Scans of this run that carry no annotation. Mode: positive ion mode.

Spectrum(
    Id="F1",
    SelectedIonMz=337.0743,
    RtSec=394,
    peaks={123.124: 4, 167.057: 5, 183.107: 4, 191.026: 4, 204.926: 4, 224.034: 2, 225.064: 3, 228.041: 3, 269.043: 4, 282.892: 4, 283.020: 2, 283.044: 2, 294.882: 3, 299.060: 4, 301.076: 5, 303.067: 4, 337.074: 100}
)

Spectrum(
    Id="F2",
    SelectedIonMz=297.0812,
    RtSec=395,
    peaks={151.113: 12, 182.120: 13, 194.999: 13, 196.976: 10, 198.985: 10, 209.012: 11, 225.025: 36, 225.041: 54, 226.050: 12, 227.019: 28, 235.975: 10, 247.008: 18, 253.037: 12, 265.017: 40, 266.996: 100, 268.000: 48, 268.981: 20, 281.048: 36, 282.052: 17, 283.026: 77, 284.025: 20, 297.077: 22}
)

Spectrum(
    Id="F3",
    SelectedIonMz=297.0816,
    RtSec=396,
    peaks={158.927: 11, 190.990: 11, 195.039: 14, 195.120: 12, 207.032: 21, 209.011: 28, 225.042: 41, 226.047: 12, 227.018: 18, 247.012: 10, 248.981: 12, 252.201: 12, 265.016: 19, 266.994: 63, 268.000: 14, 269.008: 12, 281.047: 42, 282.050: 12, 283.030: 100, 284.028: 47, 285.025: 22, 297.080: 22}
)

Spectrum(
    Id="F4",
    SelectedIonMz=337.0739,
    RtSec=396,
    peaks={84.081: 4, 185.062: 2, 187.020: 2, 196.975: 2, 213.037: 2, 219.151: 3, 224.913: 3, 225.052: 4, 226.058: 1, 228.020: 1, 228.041: 3, 257.031: 2, 266.175: 2, 299.058: 2, 310.040: 3, 314.989: 3, 333.722: 1, 337.073: 100}
)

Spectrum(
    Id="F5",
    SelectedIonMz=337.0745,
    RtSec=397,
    peaks={111.081: 2, 127.003: 3, 226.052: 3, 227.058: 2, 246.066: 3, 259.992: 4, 262.968: 3, 263.010: 5, 263.200: 2, 273.168: 3, 273.198: 4, 290.998: 2, 291.229: 2, 293.213: 3, 298.964: 3, 301.051: 3, 313.974: 3, 319.220: 2, 321.194: 4, 335.222: 4, 337.075: 100}
)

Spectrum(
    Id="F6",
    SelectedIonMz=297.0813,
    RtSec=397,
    peaks={92.067: 18, 117.072: 22, 123.116: 13, 190.996: 17, 209.012: 15, 224.025: 13, 227.013: 13, 227.037: 11, 230.007: 15, 246.998: 29, 252.123: 12, 261.215: 11, 265.017: 24, 266.998: 71, 268.000: 21, 268.994: 13, 273.070: 23, 281.047: 62, 283.033: 100, 284.016: 11, 285.037: 11, 297.081: 13}
)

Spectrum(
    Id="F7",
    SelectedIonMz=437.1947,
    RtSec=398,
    peaks={105.072: 5, 153.021: 4, 161.093: 5, 177.161: 6, 224.984: 5, 235.036: 5, 240.157: 5, 283.148: 6, 326.867: 6, 333.038: 7, 341.115: 9, 343.109: 12, 344.090: 8, 346.979: 5, 351.161: 4, 390.187: 6, 390.695: 6, 403.112: 6, 404.183: 7, 427.261: 6, 434.774: 11, 437.194: 100}
)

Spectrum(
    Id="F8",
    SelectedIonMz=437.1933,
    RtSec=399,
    peaks={135.072: 7, 165.023: 8, 223.051: 7, 266.865: 8, 279.924: 10, 289.051: 7, 318.781: 15, 325.008: 10, 329.070: 9, 335.152: 9, 344.094: 7, 347.256: 8, 381.197: 9, 385.067: 8, 397.032: 9, 399.221: 8, 403.128: 12, 409.975: 10, 415.003: 13, 415.959: 9, 434.763: 7, 437.190: 100}
)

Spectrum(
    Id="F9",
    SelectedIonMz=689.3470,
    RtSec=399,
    peaks={146.096: 9, 351.006: 9, 353.160: 8, 382.069: 8, 389.001: 7, 415.096: 7, 437.182: 9, 448.094: 8, 454.138: 7, 456.209: 10, 465.164: 7, 465.199: 10, 488.309: 9, 525.935: 7, 539.861: 9, 574.246: 7, 593.345: 9, 594.984: 8, 629.854: 7, 655.258: 12, 683.781: 7, 689.353: 100}
)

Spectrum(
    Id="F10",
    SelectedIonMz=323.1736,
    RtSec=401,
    peaks={95.048: 5, 112.991: 5, 161.132: 100, 162.131: 10, 177.010: 6, 195.982: 5, 219.088: 4, 236.898: 4, 267.115: 14, 274.134: 5, 276.125: 5, 292.923: 5, 293.077: 7, 294.133: 4, 296.690: 6, 300.969: 4, 305.216: 5, 323.178: 57}
)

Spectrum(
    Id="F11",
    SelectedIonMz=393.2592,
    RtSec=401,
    peaks={77.018: 12, 267.154: 7, 307.945: 5, 347.010: 7, 347.107: 7, 351.185: 5, 372.430: 10, 379.241: 9, 385.928: 7, 388.236: 9, 391.128: 5, 393.259: 100}
)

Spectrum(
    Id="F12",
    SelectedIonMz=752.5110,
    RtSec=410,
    peaks={90.067: 100, 133.089: 65, 177.112: 85, 191.113: 60, 246.106: 58, 260.208: 60, 277.204: 60, 289.102: 50, 317.701: 60, 347.967: 60, 351.200: 56, 456.163: 56, 459.128: 48, 507.271: 54, 571.337: 65, 629.420: 56, 641.447: 56, 661.098: 58, 665.411: 60, 701.236: 56, 735.490: 75, 749.246: 52}
)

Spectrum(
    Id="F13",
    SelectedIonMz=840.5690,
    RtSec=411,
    peaks={80.950: 14, 87.038: 12, 89.056: 14, 133.102: 10, 155.068: 14, 175.061: 11, 177.113: 10, 178.119: 14, 209.115: 13, 259.122: 11, 303.232: 12, 334.039: 12, 377.192: 14, 392.835: 14, 403.160: 14, 436.292: 16, 638.145: 11, 702.963: 17, 808.287: 11, 817.028: 12, 823.542: 27, 840.568: 100}
)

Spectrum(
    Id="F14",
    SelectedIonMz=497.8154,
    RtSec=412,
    peaks={89.060: 56, 102.069: 54, 133.084: 54, 152.118: 53, 155.098: 56, 166.090: 40, 177.105: 44, 188.103: 41, 190.115: 34, 191.106: 86, 221.146: 38, 239.154: 84, 254.143: 100, 265.161: 62, 276.157: 56, 291.958: 32, 298.166: 36, 326.705: 48, 337.228: 48, 337.741: 31, 370.224: 41, 374.913: 34}
)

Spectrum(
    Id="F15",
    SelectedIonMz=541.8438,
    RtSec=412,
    peaks={89.060: 100, 133.088: 55, 147.079: 25, 175.101: 24, 177.110: 58, 199.124: 29, 221.136: 21, 240.125: 20, 252.155: 18, 254.143: 48, 305.160: 20, 327.194: 20, 337.228: 26, 349.182: 52, 367.755: 37, 392.239: 18, 481.263: 23, 525.283: 32, 530.845: 35, 533.344: 39, 533.836: 52, 541.843: 62}
)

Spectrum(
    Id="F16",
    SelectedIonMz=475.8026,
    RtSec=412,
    peaks={89.057: 22, 133.083: 100, 173.086: 13, 177.113: 36, 188.109: 15, 191.110: 19, 195.119: 12, 197.960: 15, 199.127: 12, 210.117: 21, 221.138: 30, 243.147: 12, 283.179: 16, 315.184: 12, 315.226: 12, 338.228: 14, 345.767: 17, 346.253: 13, 352.169: 14, 415.255: 17, 451.274: 16, 467.278: 14}
)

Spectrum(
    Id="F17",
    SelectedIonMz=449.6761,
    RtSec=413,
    peaks={84.044: 19, 130.049: 60, 148.060: 4, 177.033: 15, 242.089: 4, 243.048: 12, 252.097: 13, 259.111: 5, 273.132: 5, 282.102: 9, 382.653: 4, 385.148: 7, 398.201: 5, 412.159: 15, 412.662: 6, 418.658: 6, 433.670: 5, 441.164: 32, 441.669: 5, 442.162: 5, 442.674: 4, 449.675: 100}
)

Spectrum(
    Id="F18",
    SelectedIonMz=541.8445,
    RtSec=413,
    peaks={89.059: 68, 133.086: 100, 147.078: 41, 166.090: 37, 177.110: 85, 178.114: 39, 210.120: 29, 221.138: 47, 232.131: 35, 252.171: 29, 254.141: 40, 254.975: 31, 276.149: 43, 327.201: 26, 370.225: 29, 370.736: 32, 508.498: 27, 525.286: 51, 530.852: 44, 533.326: 52, 533.854: 29, 541.839: 32}
)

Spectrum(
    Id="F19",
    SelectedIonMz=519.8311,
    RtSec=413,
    peaks={89.059: 12, 133.087: 100, 153.075: 12, 155.104: 12, 177.109: 22, 188.100: 12, 210.116: 23, 221.137: 35, 293.198: 18, 295.989: 18, 359.237: 20, 370.236: 24, 388.251: 18, 395.092: 14, 400.007: 12, 455.756: 13, 459.282: 26, 481.263: 16, 500.323: 20, 508.846: 23, 511.320: 15, 517.245: 16}
)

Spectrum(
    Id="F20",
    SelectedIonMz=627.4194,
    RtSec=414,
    peaks={124.082: 15, 133.089: 9, 188.098: 9, 189.141: 10, 210.120: 16, 221.115: 12, 228.932: 14, 231.115: 11, 244.129: 10, 276.145: 20, 295.690: 22, 319.206: 14, 344.231: 11, 346.950: 11, 352.168: 11, 392.756: 11, 412.103: 10, 551.068: 10, 558.957: 12, 620.604: 10, 624.290: 10, 625.399: 100}
)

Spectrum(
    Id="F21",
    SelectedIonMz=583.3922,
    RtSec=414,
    peaks={133.093: 9, 193.103: 7, 197.114: 14, 210.124: 17, 221.107: 10, 232.129: 7, 273.093: 7, 308.047: 9, 331.252: 9, 344.225: 7, 346.248: 7, 348.194: 7, 353.205: 7, 370.249: 14, 392.252: 13, 505.008: 8, 511.326: 8, 521.247: 8, 523.291: 13, 570.324: 7, 574.877: 10, 581.365: 100}
)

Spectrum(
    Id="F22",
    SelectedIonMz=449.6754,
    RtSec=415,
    peaks={84.047: 17, 89.062: 17, 121.100: 16, 130.048: 90, 155.052: 17, 169.052: 17, 177.029: 22, 210.078: 22, 252.101: 19, 273.115: 25, 277.221: 20, 282.012: 18, 284.042: 17, 357.901: 16, 385.163: 21, 387.134: 19, 407.174: 17, 412.169: 20, 418.125: 16, 433.659: 20, 441.156: 16, 449.677: 100}
)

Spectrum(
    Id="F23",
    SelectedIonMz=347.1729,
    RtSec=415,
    peaks={85.028: 12, 128.038: 18, 134.087: 9, 152.983: 7, 156.034: 12, 163.000: 10, 193.158: 19, 198.988: 14, 202.953: 11, 217.024: 11, 219.013: 10, 230.081: 21, 274.003: 8, 285.170: 18, 301.166: 8, 311.076: 10, 313.033: 8, 314.264: 12, 324.887: 12, 336.916: 8, 345.132: 9, 347.171: 100}
)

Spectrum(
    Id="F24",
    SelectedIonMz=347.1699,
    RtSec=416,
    peaks={95.086: 9, 147.027: 10, 149.008: 12, 156.037: 33, 167.025: 9, 175.025: 7, 219.058: 13, 248.953: 10, 253.292: 9, 265.072: 5, 270.936: 9, 279.042: 17, 281.017: 9, 293.206: 11, 310.873: 9, 331.230: 9, 335.081: 7, 336.893: 7, 345.148: 7, 347.169: 100}
)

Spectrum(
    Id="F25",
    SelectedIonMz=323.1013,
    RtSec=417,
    peaks={102.076: 8, 149.014: 9, 192.067: 10, 193.080: 9, 222.069: 11, 228.965: 5, 247.011: 11, 249.069: 100, 251.054: 8, 265.008: 9, 277.061: 30, 278.053: 7, 279.035: 9, 284.927: 13, 286.903: 8, 295.108: 9, 303.137: 8, 310.112: 14, 321.149: 6}
)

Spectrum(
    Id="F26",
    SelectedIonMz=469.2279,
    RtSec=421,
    peaks={127.075: 8, 147.109: 8, 183.059: 8, 188.099: 11, 221.158: 8, 233.193: 9, 266.077: 9, 276.131: 10, 281.098: 15, 299.115: 16, 300.123: 9, 306.020: 9, 322.115: 15, 333.124: 8, 336.086: 8, 349.175: 9, 374.904: 9, 377.140: 9, 460.218: 61, 460.723: 100, 466.283: 15, 469.230: 32}
)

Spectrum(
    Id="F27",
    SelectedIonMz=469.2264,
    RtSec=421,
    peaks={83.062: 12, 89.061: 15, 167.108: 13, 188.105: 14, 193.031: 9, 254.136: 11, 273.107: 14, 279.044: 9, 281.108: 19, 289.044: 9, 299.057: 10, 299.111: 10, 322.054: 9, 322.112: 26, 323.120: 11, 379.048: 9, 379.203: 13, 460.220: 100, 460.724: 52, 461.220: 42, 462.717: 18, 469.228: 27}
)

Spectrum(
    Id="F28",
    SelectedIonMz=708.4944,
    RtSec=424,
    peaks={81.070: 6, 89.059: 9, 147.077: 10, 149.094: 8, 165.096: 6, 231.160: 6, 233.123: 5, 259.211: 6, 273.183: 6, 359.436: 7, 436.215: 6, 450.205: 7, 455.095: 7, 455.903: 5, 529.374: 6, 543.377: 9, 552.876: 5, 584.774: 8, 605.038: 6, 606.960: 6, 691.504: 7, 708.488: 100}
)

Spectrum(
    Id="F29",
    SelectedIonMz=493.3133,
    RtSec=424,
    peaks={89.051: 11, 142.938: 9, 148.118: 11, 166.090: 10, 173.041: 16, 176.147: 11, 184.070: 10, 205.075: 9, 207.139: 10, 219.083: 10, 262.921: 12, 299.161: 9, 306.171: 12, 326.209: 13, 337.720: 23, 395.227: 17, 413.011: 14, 413.681: 15, 417.247: 18, 459.331: 9, 466.192: 11, 493.313: 100}
)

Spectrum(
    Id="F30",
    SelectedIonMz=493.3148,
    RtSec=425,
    peaks={85.032: 11, 133.087: 9, 193.122: 12, 239.234: 12, 241.172: 9, 257.262: 13, 261.081: 9, 278.940: 10, 296.020: 12, 299.117: 13, 313.272: 20, 313.914: 12, 316.193: 20, 338.063: 18, 345.215: 11, 381.174: 18, 434.018: 11, 435.235: 8, 438.731: 12, 490.258: 12, 491.274: 13, 493.313: 100}
)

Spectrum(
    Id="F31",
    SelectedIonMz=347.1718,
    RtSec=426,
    peaks={82.072: 8, 91.041: 6, 110.975: 5, 135.116: 9, 156.035: 17, 167.021: 7, 171.022: 7, 176.997: 6, 179.021: 6, 227.018: 4, 257.251: 7, 260.115: 8, 262.036: 11, 266.153: 8, 311.063: 5, 311.095: 7, 313.202: 15, 314.111: 6, 332.148: 4, 347.173: 100}
)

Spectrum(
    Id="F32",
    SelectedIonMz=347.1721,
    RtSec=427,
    peaks={80.947: 8, 161.008: 8, 239.230: 7, 253.144: 8, 264.997: 12, 274.855: 5, 275.160: 25, 275.205: 7, 278.169: 8, 299.120: 5, 309.134: 7, 331.222: 10, 334.083: 12, 345.204: 8, 347.173: 100}
)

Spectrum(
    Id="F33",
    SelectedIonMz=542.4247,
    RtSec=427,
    peaks={117.091: 12, 118.090: 12, 155.109: 10, 159.139: 11, 175.133: 46, 176.126: 12, 177.114: 13, 199.126: 14, 217.178: 10, 236.086: 16, 289.181: 10, 291.228: 12, 292.998: 11, 328.041: 11, 389.037: 12, 461.261: 11, 498.485: 33, 508.001: 11, 525.399: 40, 525.459: 15, 526.409: 13, 542.430: 100}
)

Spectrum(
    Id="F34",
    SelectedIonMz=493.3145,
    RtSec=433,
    peaks={91.064: 9, 133.063: 10, 134.091: 5, 141.091: 6, 165.078: 8, 205.007: 5, 215.098: 9, 233.193: 6, 243.114: 6, 277.211: 7, 284.033: 5, 301.092: 7, 317.172: 12, 325.995: 9, 347.126: 7, 362.199: 5, 404.869: 10, 419.220: 6, 419.845: 10, 487.323: 6, 491.307: 10, 493.319: 100}
)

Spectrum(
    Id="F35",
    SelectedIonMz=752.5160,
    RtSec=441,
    peaks={121.067: 11, 121.106: 13, 133.084: 23, 140.065: 12, 147.078: 10, 165.094: 13, 177.108: 14, 233.190: 20, 259.206: 12, 260.216: 18, 277.215: 51, 293.030: 10, 375.200: 14, 386.832: 10, 417.969: 14, 450.911: 10, 533.128: 11, 537.960: 10, 555.331: 10, 735.479: 23, 750.488: 19, 752.521: 100}
)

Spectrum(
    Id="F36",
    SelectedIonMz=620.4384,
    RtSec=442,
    peaks={131.083: 8, 133.084: 26, 167.106: 9, 177.110: 8, 233.182: 9, 233.246: 7, 234.189: 10, 259.090: 9, 277.223: 8, 278.218: 9, 283.176: 8, 305.005: 8, 309.200: 7, 317.970: 8, 353.090: 8, 417.513: 8, 421.202: 7, 512.107: 8, 603.417: 27, 604.421: 7, 617.369: 7, 620.442: 100}
)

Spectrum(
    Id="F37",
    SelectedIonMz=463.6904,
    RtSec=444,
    peaks={84.044: 22, 130.046: 30, 132.073: 9, 177.108: 12, 194.913: 9, 243.045: 8, 268.117: 9, 274.105: 13, 333.279: 9, 401.175: 9, 402.163: 8, 416.668: 12, 426.174: 17, 426.693: 8, 427.485: 8, 434.243: 12, 447.668: 17, 456.183: 11, 459.210: 18, 460.226: 18, 461.255: 11, 463.688: 100}
)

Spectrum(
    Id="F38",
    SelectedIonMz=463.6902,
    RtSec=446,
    peaks={84.044: 29, 101.060: 10, 130.048: 100, 174.071: 10, 177.033: 13, 229.075: 10, 252.106: 13, 267.025: 11, 296.129: 12, 426.171: 38, 426.682: 17, 432.182: 18, 440.968: 12, 446.196: 11, 447.670: 13, 448.200: 13, 455.177: 41, 455.679: 20, 459.198: 17, 459.242: 10, 460.215: 13, 463.691: 95}
)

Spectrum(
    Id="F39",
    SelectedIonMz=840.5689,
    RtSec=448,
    peaks={82.947: 9, 89.061: 26, 147.073: 11, 149.088: 9, 233.192: 20, 277.214: 14, 278.219: 10, 295.147: 10, 323.172: 12, 431.255: 16, 460.965: 9, 467.906: 10, 475.360: 9, 483.347: 10, 499.943: 12, 537.042: 11, 569.231: 9, 678.244: 11, 776.923: 10, 791.092: 9, 823.518: 17, 840.574: 100}
)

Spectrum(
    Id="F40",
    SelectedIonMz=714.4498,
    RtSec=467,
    peaks={127.035: 2, 155.062: 2, 161.127: 2, 163.077: 2, 183.098: 2, 185.076: 3, 215.087: 7, 243.119: 2, 259.202: 4, 271.148: 2, 281.168: 3, 303.131: 4, 326.956: 2, 331.161: 3, 375.196: 4, 539.382: 3, 557.374: 6, 641.345: 4, 693.458: 3, 710.488: 4, 711.498: 6, 714.448: 100}
)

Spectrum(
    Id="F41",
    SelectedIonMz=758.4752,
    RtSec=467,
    peaks={89.066: 3, 91.066: 3, 107.053: 3, 117.094: 3, 183.103: 3, 192.104: 3, 199.095: 7, 228.136: 3, 234.188: 3, 243.115: 5, 259.111: 5, 376.221: 3, 435.217: 4, 509.309: 3, 523.262: 6, 524.280: 4, 536.295: 3, 557.383: 7, 559.406: 3, 754.525: 4, 755.528: 6, 758.474: 100}
)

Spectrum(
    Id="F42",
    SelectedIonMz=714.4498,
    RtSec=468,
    peaks={131.090: 2, 133.092: 4, 155.067: 4, 199.095: 4, 233.193: 3, 234.194: 3, 244.124: 3, 256.962: 2, 259.112: 3, 276.114: 2, 287.147: 3, 317.209: 2, 391.194: 3, 463.257: 3, 507.296: 2, 602.702: 3, 641.353: 4, 642.339: 2, 693.453: 2, 710.492: 4, 711.460: 3, 714.450: 100}
)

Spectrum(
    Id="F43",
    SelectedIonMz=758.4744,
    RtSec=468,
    peaks={89.060: 5, 125.021: 3, 180.931: 3, 207.135: 4, 243.125: 4, 245.111: 3, 322.252: 3, 331.176: 5, 347.171: 3, 363.876: 3, 375.203: 4, 419.237: 5, 435.221: 3, 463.245: 5, 523.274: 7, 535.278: 5, 677.348: 3, 685.386: 4, 754.518: 5, 755.539: 3, 756.419: 5, 758.474: 100}
)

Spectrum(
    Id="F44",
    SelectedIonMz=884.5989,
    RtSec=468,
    peaks={89.060: 11, 91.049: 6, 103.037: 6, 119.046: 6, 121.065: 6, 129.074: 6, 131.067: 6, 133.083: 14, 166.014: 6, 233.182: 10, 275.240: 6, 277.185: 8, 338.886: 6, 433.524: 6, 461.743: 6, 479.255: 6, 493.374: 6, 543.466: 9, 592.174: 7, 733.147: 6, 867.585: 8, 884.600: 100}
)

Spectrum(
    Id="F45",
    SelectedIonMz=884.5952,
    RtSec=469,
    peaks={85.031: 8, 89.057: 8, 95.026: 6, 131.069: 8, 133.085: 14, 176.108: 7, 191.108: 13, 233.186: 13, 266.163: 6, 276.210: 7, 277.220: 10, 278.218: 8, 289.075: 7, 303.238: 7, 318.221: 7, 496.300: 7, 508.292: 7, 568.301: 6, 588.433: 8, 867.568: 7, 868.581: 9, 884.600: 100}
)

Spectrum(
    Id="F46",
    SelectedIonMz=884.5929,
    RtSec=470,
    peaks={87.046: 6, 89.057: 8, 107.080: 7, 177.111: 6, 215.174: 11, 218.096: 7, 233.191: 20, 234.194: 13, 243.107: 6, 265.175: 6, 267.166: 6, 277.216: 15, 285.175: 10, 297.165: 6, 330.891: 7, 527.358: 6, 592.001: 7, 717.292: 7, 721.726: 7, 827.337: 6, 867.551: 11, 884.594: 100}
)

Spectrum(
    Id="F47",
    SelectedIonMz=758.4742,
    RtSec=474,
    peaks={141.041: 3, 165.085: 3, 175.092: 3, 186.079: 3, 199.095: 4, 215.090: 4, 227.132: 3, 233.190: 3, 239.137: 3, 243.159: 3, 253.145: 3, 392.200: 3, 507.281: 4, 523.276: 3, 551.288: 5, 552.310: 4, 554.907: 3, 634.445: 3, 685.373: 4, 754.519: 8, 755.527: 6, 758.474: 100}
)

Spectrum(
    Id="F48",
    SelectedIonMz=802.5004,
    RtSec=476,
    peaks={89.061: 3, 91.055: 4, 133.093: 4, 135.086: 3, 185.077: 4, 199.066: 4, 227.115: 4, 268.980: 4, 304.145: 3, 306.120: 3, 364.172: 4, 420.907: 4, 463.241: 7, 536.946: 5, 568.300: 4, 729.570: 4, 730.428: 5, 735.670: 3, 798.547: 9, 799.387: 5, 799.523: 4, 802.500: 100}
)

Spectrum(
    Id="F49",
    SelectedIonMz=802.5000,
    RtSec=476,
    peaks={85.032: 5, 199.094: 5, 213.116: 6, 215.087: 5, 232.097: 5, 243.120: 5, 246.106: 5, 271.145: 9, 289.175: 6, 298.057: 5, 315.178: 7, 480.253: 6, 532.774: 5, 551.302: 5, 567.322: 7, 743.425: 6, 781.520: 5, 782.532: 8, 786.743: 5, 798.550: 28, 799.556: 5, 802.495: 100}
)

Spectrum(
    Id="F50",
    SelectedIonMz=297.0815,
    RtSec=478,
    peaks={86.066: 40, 91.061: 26, 111.113: 29, 167.018: 21, 173.011: 54, 207.049: 16, 211.012: 23, 211.228: 30, 214.917: 39, 215.901: 41, 223.028: 31, 236.127: 17, 238.970: 19, 251.082: 24, 266.997: 100, 268.005: 36, 274.992: 26, 275.190: 19, 282.056: 23, 283.059: 39, 283.088: 26, 284.028: 24}
)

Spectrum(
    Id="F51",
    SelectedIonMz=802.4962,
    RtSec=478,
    peaks={133.086: 5, 171.061: 7, 215.098: 6, 243.105: 5, 243.126: 7, 287.143: 6, 301.163: 5, 329.121: 5, 459.215: 4, 463.243: 5, 551.304: 6, 571.072: 4, 600.609: 4, 627.416: 7, 729.413: 6, 744.550: 5, 753.389: 5, 798.539: 12, 799.543: 5, 799.626: 6, 800.077: 5, 802.498: 100}
)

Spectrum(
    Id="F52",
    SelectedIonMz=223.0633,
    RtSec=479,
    peaks={106.984: 84, 122.911: 37, 167.024: 24, 207.035: 57, 209.010: 35, 223.061: 100}
)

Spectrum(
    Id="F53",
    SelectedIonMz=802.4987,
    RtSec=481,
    peaks={89.064: 6, 135.090: 4, 199.092: 4, 232.082: 4, 243.117: 5, 244.132: 3, 271.164: 4, 313.301: 3, 347.172: 4, 463.205: 4, 479.244: 3, 523.280: 3, 566.219: 3, 610.648: 3, 625.452: 4, 727.536: 3, 729.387: 5, 781.533: 8, 798.550: 6, 799.305: 3, 800.471: 4, 802.503: 100}
)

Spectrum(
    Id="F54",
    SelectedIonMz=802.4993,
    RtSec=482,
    peaks={134.091: 5, 148.114: 4, 171.074: 5, 209.084: 4, 215.093: 6, 227.131: 5, 233.179: 6, 250.862: 5, 260.137: 6, 277.218: 6, 279.231: 5, 290.133: 4, 331.169: 8, 391.196: 5, 484.758: 4, 495.358: 4, 729.416: 5, 783.745: 4, 798.543: 14, 799.550: 6, 799.612: 4, 802.498: 100}
)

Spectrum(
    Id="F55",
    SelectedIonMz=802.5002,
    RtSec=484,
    peaks={91.073: 4, 125.057: 4, 127.036: 4, 178.111: 5, 184.101: 5, 201.096: 4, 217.157: 4, 244.128: 5, 273.122: 4, 361.441: 4, 479.242: 4, 634.218: 5, 698.841: 6, 711.315: 4, 721.157: 5, 729.402: 6, 758.290: 4, 781.522: 6, 798.543: 16, 799.562: 11, 800.591: 6, 802.504: 100}
)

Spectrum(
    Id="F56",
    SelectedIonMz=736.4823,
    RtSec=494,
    peaks={121.066: 7, 133.086: 9, 145.061: 7, 147.080: 8, 175.093: 9, 179.128: 11, 191.108: 8, 193.121: 7, 211.126: 8, 217.202: 10, 233.183: 26, 265.163: 7, 269.177: 7, 277.213: 8, 278.214: 15, 297.940: 8, 409.293: 9, 471.327: 7, 669.408: 10, 670.033: 10, 673.001: 7, 736.480: 100}
)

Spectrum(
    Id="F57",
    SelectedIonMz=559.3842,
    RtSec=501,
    peaks={82.949: 22, 87.044: 25, 89.062: 100, 115.066: 19, 133.086: 52, 150.065: 26, 150.093: 20, 155.000: 18, 175.106: 20, 210.121: 20, 233.188: 82, 257.196: 22, 277.219: 58, 278.212: 20, 321.245: 24, 322.231: 20, 403.236: 29, 435.338: 20, 443.215: 20, 447.252: 29, 515.358: 62, 552.877: 29}
)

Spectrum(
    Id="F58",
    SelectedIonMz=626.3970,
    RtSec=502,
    peaks={89.060: 3, 199.089: 5, 237.098: 3, 271.156: 4, 301.120: 3, 375.192: 4, 391.191: 4, 448.184: 3, 461.162: 3, 471.210: 3, 513.190: 5, 545.222: 4, 563.223: 3, 564.242: 3, 573.213: 4, 595.265: 5, 605.245: 5, 622.529: 4, 623.248: 21, 623.333: 3, 624.259: 12, 626.398: 100}
)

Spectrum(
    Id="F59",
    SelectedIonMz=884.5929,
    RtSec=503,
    peaks={87.026: 8, 89.062: 11, 109.104: 9, 134.079: 12, 177.114: 12, 191.132: 11, 233.191: 37, 276.929: 9, 287.141: 12, 328.119: 11, 335.214: 8, 337.279: 9, 418.821: 10, 467.372: 9, 473.066: 12, 503.334: 15, 522.726: 11, 532.684: 10, 569.295: 11, 587.356: 9, 605.299: 11, 884.595: 100}
)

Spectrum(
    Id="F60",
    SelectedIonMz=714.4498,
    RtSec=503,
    peaks={121.065: 3, 155.064: 3, 175.039: 3, 218.073: 3, 232.091: 3, 248.219: 3, 259.194: 4, 262.100: 3, 287.149: 7, 309.211: 3, 331.175: 3, 375.204: 4, 388.968: 5, 391.199: 3, 479.236: 4, 493.166: 4, 508.301: 3, 641.362: 5, 671.336: 3, 697.478: 3, 710.504: 4, 714.448: 100}
)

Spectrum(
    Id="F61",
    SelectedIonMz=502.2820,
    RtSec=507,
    peaks={133.081: 11, 145.052: 12, 219.050: 16, 257.110: 13, 284.130: 12, 287.110: 22, 293.134: 32, 297.106: 15, 340.975: 11, 365.097: 13, 367.175: 19, 371.165: 11, 374.161: 19, 385.181: 16, 386.189: 13, 403.184: 12, 463.185: 11, 476.269: 20, 481.731: 11, 497.916: 11, 500.297: 61, 502.281: 100}
)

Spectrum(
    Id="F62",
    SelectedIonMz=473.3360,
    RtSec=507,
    peaks={89.058: 68, 113.134: 29, 121.065: 32, 133.082: 31, 133.099: 36, 139.036: 22, 167.099: 22, 177.120: 32, 204.107: 20, 209.114: 43, 210.115: 23, 233.182: 30, 234.189: 23, 277.221: 31, 359.207: 100, 360.210: 25, 372.093: 24, 408.742: 33, 457.327: 20, 467.286: 36, 470.390: 23, 471.329: 91}
)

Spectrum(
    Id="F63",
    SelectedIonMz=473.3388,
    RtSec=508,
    peaks={89.063: 10, 117.052: 7, 119.085: 9, 121.067: 6, 133.086: 8, 134.088: 11, 165.089: 7, 177.113: 26, 191.185: 6, 233.185: 17, 236.215: 6, 249.137: 10, 277.217: 10, 289.135: 7, 315.174: 10, 321.241: 7, 359.208: 32, 360.197: 9, 443.115: 6, 459.256: 6, 471.339: 21, 473.345: 100}
)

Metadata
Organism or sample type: Citrus sinensis
Mass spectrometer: maXis 4G
Sample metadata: extract: ethanol (100%); material: leaf
Data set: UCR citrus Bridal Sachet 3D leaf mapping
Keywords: citrus, orange, HLB, greening, leaf
